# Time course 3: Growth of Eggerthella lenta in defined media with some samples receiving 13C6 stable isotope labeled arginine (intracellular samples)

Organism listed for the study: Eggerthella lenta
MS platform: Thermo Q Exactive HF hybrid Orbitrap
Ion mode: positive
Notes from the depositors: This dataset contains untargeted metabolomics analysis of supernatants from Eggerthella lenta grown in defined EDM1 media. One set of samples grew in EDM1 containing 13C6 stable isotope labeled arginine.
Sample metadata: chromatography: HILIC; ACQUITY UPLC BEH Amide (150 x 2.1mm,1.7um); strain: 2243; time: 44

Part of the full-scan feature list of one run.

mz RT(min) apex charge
105.0449 9.49 2.2e5 -
130.1591 9.49 6.1e4 -
126.0550 9.49 4.8e4 -
111.0918 9.50 2.1e5 -
196.1786 9.50 1.8e5 -
214.0706 9.51 3.7e5 -
214.0352 9.51 3.1e5 -
146.0271 9.51 6.8e4 -
214.1471 9.52 4.0e5 -
214.1124 9.52 2.5e5 -
127.0979 9.52 1.7e5 -
295.0781 9.52 1.2e5 -
217.0980 9.52 7.8e4 -
157.0739 9.52 6.3e4 -
170.0270 9.52 6.1e4 -
197.1680 9.52 5.7e4 -
129.1025 9.53 3.6e5 -
148.1102 9.53 1.4e5 -
169.0950 9.53 1.3e5 -
121.0649 9.54 7.4e4 -
196.1837 9.54 6.9e4 -
134.0813 9.54 6.8e4 -
111.0748 9.54 5.1e4 -
90.0915 9.54 4.3e4 -
279.2030 9.55 1.5e5 -
174.1280 9.55 6.4e4 -
198.1769 9.56 1.8e5 -
115.0635 9.56 9.0e4 -
307.2092 9.56 8.8e4 -
60.0640 9.56 5.8e4 -
73.0843 9.56 6.3e4 -
99.0918 9.56 5.8e4 -
155.0792 9.57 4.7e5 -
233.0222 9.57 1.4e5 -
321.1071 9.57 1.3e5 -
133.5302 9.57 1.2e5 -
132.6655 9.57 1.2e5 -
116.4232 9.57 1.0e5 -
235.0223 9.57 9.4e4 -
121.0875 9.57 9.3e4 -
115.7187 9.57 8.7e4 -
132.1050 9.57 8.4e4 -
232.1143 9.57 5.8e4 -
200.0739 9.57 5.2e4 -
98.0602 9.58 2.8e5 -
88.0758 9.58 2.6e5 -
385.1465 9.59 1.6e5 -
138.1142 9.59 1.0e5 -
319.1067 9.59 9.7e4 -
133.1049 9.60 7.4e5 -
116.0772 9.60 5.1e5 1
133.0874 9.60 4.0e5 -
417.0838 9.60 1.3e5 -
483.1238 9.60 1.3e5 -
214.9775 9.60 9.9e4 -
158.0962 9.60 7.6e4 -
540.3306 9.60 6.9e4 -
196.1799 9.61 1.6e5 -
213.2092 9.61 1.2e5 -
113.0711 9.62 3.3e5 -
419.0845 9.63 7.5e4 -
80.0496 9.63 4.9e4 -
323.1027 9.63 4.6e4 -
191.1147 9.64 1.3e5 -
175.1013 9.64 8.4e4 -
282.0580 9.65 2.1e5 -
197.1682 9.65 8.3e4 -
382.9711 9.65 5.2e4 -
181.1389 9.65 5.2e4 -
143.9592 9.66 2.7e5 -
139.9881 9.66 2.2e5 -
140.9959 9.66 1.8e5 -
100.1122 9.66 1.7e5 -
214.9720 9.66 1.6e5 -
213.2133 9.66 1.5e5 -
145.9548 9.66 1.1e5 -
235.1296 9.66 9.6e4 -
98.9614 9.66 8.5e4 -
284.9937 9.66 8.2e4 -
141.9835 9.66 8.1e4 -
214.2108 9.66 7.0e4 -
161.9698 9.66 6.7e4 -
169.0973 9.66 5.7e4 -
184.9857 9.67 6.4e5 1
60.0446 9.67 3.9e5 -
196.1559 9.67 1.1e5 -
286.9941 9.67 9.2e4 -
236.9570 9.67 8.6e4 -
60.0558 9.67 6.0e4 -
214.1379 9.67 5.5e4 -
384.9713 9.67 5.4e4 -
114.1279 9.67 4.2e4 -
133.1051 9.68 3.3e5 -
215.0363 9.68 4.4e4 -
114.9564 9.68 4.3e4 -
116.9720 9.69 7.8e4 -
142.9914 9.69 5.8e4 -
60.0446 9.70 3.6e5 -
214.1156 9.70 1.6e5 -
97.0762 9.70 1.3e5 -
